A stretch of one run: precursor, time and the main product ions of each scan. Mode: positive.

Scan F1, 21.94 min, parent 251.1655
<pre>
103.056 45
104.058 58
105.063 40
107.086 100
115.071 73
116.990 78
117.025 41
121.092 54
124.071 44
131.080 88
133.103 47
134.893 66
134.957 71
135.114 42
149.931 44
160.068 38
197.110 52
210.074 54
</pre>

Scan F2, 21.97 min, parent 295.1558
<pre>
102.993 46
105.067 100
107.087 51
111.031 70
117.064 91
123.078 84
124.908 46
125.098 58
131.953 56
134.897 48
136.000 46
136.074 74
136.113 57
136.929 96
137.099 80
145.992 52
149.053 64
156.086 62
</pre>

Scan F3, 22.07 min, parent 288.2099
<pre>
105.069 98
107.085 34
109.063 21
109.097 81
111.078 85
112.982 32
115.052 35
119.083 100
121.098 56
128.941 25
129.068 44
145.058 22
150.094 36
162.908 25
174.103 25
178.129 30
193.133 24
198.901 21
</pre>

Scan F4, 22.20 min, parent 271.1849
<pre>
100.931 42
107.083 64
111.041 91
113.054 38
114.945 36
119.086 66
121.063 37
121.100 100
122.974 31
131.070 29
133.103 34
134.896 37
135.110 43
138.963 33
144.956 33
152.903 43
172.951 34
231.103 28
</pre>

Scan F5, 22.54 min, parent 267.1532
<pre>
101.063 55
105.068 73
107.068 78
109.053 41
109.092 42
111.045 100
116.995 45
119.004 99
120.976 79
123.076 67
132.969 70
136.078 58
144.093 91
145.085 50
147.118 43
150.908 42
176.135 45
181.901 46
</pre>

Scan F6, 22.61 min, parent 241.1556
<pre>
100.933 68
105.067 29
107.088 47
108.966 31
109.066 38
109.100 54
109.973 34
110.091 49
111.084 30
113.963 29
116.991 26
120.957 44
123.077 100
124.077 32
132.896 28
155.126 26
160.073 25
198.947 27
</pre>

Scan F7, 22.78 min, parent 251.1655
<pre>
105.068 92
107.085 75
111.073 46
112.076 47
114.946 46
115.965 56
116.992 100
119.082 58
121.061 58
123.078 51
129.068 49
135.108 61
137.090 93
160.081 44
164.011 46
190.133 57
190.823 46
221.071 87
</pre>

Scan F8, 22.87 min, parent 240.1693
<pre>
100.930 32
104.955 33
105.068 100
105.097 26
109.098 28
110.094 91
110.968 26
113.964 41
116.990 28
118.999 26
123.081 54
154.064 31
154.126 38
155.114 50
156.073 35
156.116 30
157.099 28
195.153 36
</pre>

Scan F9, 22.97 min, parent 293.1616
<pre>
105.023 79
106.032 65
109.059 51
116.997 65
119.087 73
121.099 77
122.090 62
123.080 63
124.069 100
131.078 60
134.887 50
136.085 51
140.908 95
147.060 62
151.912 49
165.080 57
182.070 67
186.873 62
</pre>

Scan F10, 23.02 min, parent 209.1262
<pre>
102.020 61
102.992 81
105.043 95
106.063 100
113.038 59
115.057 57
118.076 56
121.093 74
123.050 49
125.034 68
129.074 66
132.076 98
134.892 79
135.009 65
143.965 79
146.886 87
146.967 63
153.869 60
</pre>

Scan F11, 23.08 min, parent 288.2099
<pre>
100.927 21
105.067 33
107.089 68
108.085 22
109.061 53
109.099 86
111.046 17
119.085 100
121.099 57
122.104 17
123.081 60
135.084 47
144.915 28
147.115 16
149.130 30
151.898 18
159.114 35
161.088 22
</pre>

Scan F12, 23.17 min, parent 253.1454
<pre>
105.068 60
109.066 40
109.097 69
112.087 24
115.059 48
116.986 40
117.072 70
119.083 100
120.046 28
123.078 56
128.058 30
131.047 25
131.073 25
137.083 34
144.958 38
159.073 27
165.093 25
225.123 25
</pre>

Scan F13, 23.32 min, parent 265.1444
<pre>
102.035 48
105.069 100
112.962 29
113.051 40
120.048 39
130.021 29
130.077 40
130.920 29
135.086 27
151.055 51
152.058 55
153.074 74
154.068 27
162.123 31
172.070 62
176.067 31
181.070 50
206.049 27
</pre>

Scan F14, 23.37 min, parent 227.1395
<pre>
100.932 45
100.953 40
100.985 14
102.950 16
105.071 36
107.086 22
108.986 36
109.064 31
109.095 17
110.068 12
115.053 13
115.995 13
119.087 24
123.082 17
140.950 12
144.959 100
181.082 13
197.044 13
</pre>

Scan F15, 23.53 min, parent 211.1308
<pre>
105.074 100
109.059 82
109.100 22
110.091 22
111.036 21
118.059 54
120.912 33
120.948 55
130.063 29
134.090 40
134.894 88
137.095 33
138.918 42
140.945 33
144.085 21
156.071 26
159.086 40
176.973 31
</pre>

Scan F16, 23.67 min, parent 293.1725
<pre>
106.031 45
111.045 44
115.962 55
121.057 43
122.063 88
129.060 47
130.922 100
131.972 50
135.081 59
135.106 45
137.110 48
138.105 58
139.082 74
142.977 41
145.065 42
157.095 41
158.924 81
184.109 49
</pre>

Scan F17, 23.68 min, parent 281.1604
<pre>
103.049 25
107.083 100
109.007 45
109.061 66
110.052 35
110.097 47
118.917 28
119.084 52
119.130 29
121.064 49
121.101 73
123.078 69
129.063 33
131.005 31
137.098 28
148.910 27
189.097 34
212.039 27
</pre>

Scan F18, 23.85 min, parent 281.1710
<pre>
107.088 31
108.087 37
110.063 29
111.045 39
118.914 24
119.084 39
121.062 51
121.098 100
123.078 31
125.056 23
134.988 36
136.083 24
146.098 31
158.072 47
165.012 28
180.862 35
186.116 50
192.895 24
</pre>

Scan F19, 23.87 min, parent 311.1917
<pre>
107.047 23
107.085 21
109.063 39
111.043 26
112.902 26
116.969 23
117.066 39
123.078 100
124.133 20
125.089 24
133.104 32
134.104 20
137.051 28
143.091 22
147.041 28
149.101 21
154.859 25
163.118 24
</pre>

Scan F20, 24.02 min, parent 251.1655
<pre>
103.053 66
105.064 91
107.084 70
108.074 100
111.070 72
117.071 63
119.080 76
121.058 66
121.097 58
123.075 69
133.103 95
134.093 68
134.893 99
134.914 67
142.991 97
150.129 60
176.039 87
198.070 92
</pre>

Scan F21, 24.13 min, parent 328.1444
<pre>
101.021 49
105.069 100
107.084 64
109.063 50
111.038 39
111.077 44
112.892 40
121.095 55
123.077 94
123.107 34
127.111 45
134.989 45
154.004 83
156.887 65
158.103 77
161.091 67
168.995 46
173.081 51
</pre>

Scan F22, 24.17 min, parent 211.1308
<pre>
103.053 55
105.069 52
107.079 41
109.068 65
110.067 46
112.966 27
117.074 32
118.061 47
119.091 56
120.964 72
128.060 100
129.061 41
134.885 39
141.061 34
147.153 26
167.040 50
167.065 39
186.121 35
</pre>

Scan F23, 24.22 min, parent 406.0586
<pre>
100.943 24
110.967 23
116.053 20
116.079 24
119.090 32
121.089 29
121.965 44
123.058 26
123.981 81
126.961 100
127.944 28
128.943 28
136.055 51
141.966 31
147.106 32
205.926 26
257.086 22
280.960 29
</pre>

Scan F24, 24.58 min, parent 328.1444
<pre>
105.071 61
107.085 39
109.063 92
111.045 47
117.011 91
119.090 96
121.061 44
121.091 86
123.083 100
123.114 56
135.074 52
137.064 37
142.074 91
143.078 48
144.930 50
158.858 41
162.962 44
172.862 43
</pre>

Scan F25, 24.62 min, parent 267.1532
<pre>
105.071 37
107.091 31
109.062 100
110.063 58
111.040 24
116.055 20
119.086 33
121.099 39
123.082 64
130.076 23
136.054 43
139.066 33
143.079 38
150.038 25
151.916 25
152.899 29
166.132 33
173.060 26
</pre>

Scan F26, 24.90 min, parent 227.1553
<pre>
100.053 15
100.955 31
105.067 65
106.071 15
107.083 45
108.080 28
108.981 54
109.063 24
109.094 25
111.082 19
112.994 34
115.047 15
120.947 30
127.057 18
130.062 22
134.887 20
144.958 100
172.954 24
</pre>

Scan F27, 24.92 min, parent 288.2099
<pre>
101.069 34
104.992 27
105.064 32
107.083 67
109.061 100
109.096 82
111.079 55
112.968 26
114.028 28
119.082 27
121.093 83
125.106 27
128.063 29
134.902 29
135.085 31
135.108 27
136.993 29
137.092 36
</pre>

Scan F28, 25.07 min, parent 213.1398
<pre>
100.898 56
103.053 35
105.067 79
107.046 36
107.091 66
109.072 51
114.042 53
115.052 64
120.949 72
123.080 100
129.066 55
131.931 42
136.897 32
141.054 40
147.062 36
169.087 63
172.086 41
198.047 62
</pre>

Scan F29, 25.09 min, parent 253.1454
<pre>
105.069 15
108.984 21
111.047 15
111.085 21
116.996 20
117.028 12
117.065 29
118.913 18
119.006 20
120.957 14
122.107 22
125.115 14
129.074 12
135.078 13
137.096 11
144.961 100
147.120 12
172.954 74
</pre>

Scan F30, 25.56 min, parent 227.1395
<pre>
100.929 33
100.950 36
100.973 17
101.962 18
105.068 54
106.074 18
108.983 35
109.064 20
109.104 17
119.085 28
123.079 22
139.110 16
140.062 17
141.064 16
144.959 100
152.906 30
159.997 19
172.948 19
</pre>

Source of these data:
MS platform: 6530 QTOF/MS
This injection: run type: blank
Dataset: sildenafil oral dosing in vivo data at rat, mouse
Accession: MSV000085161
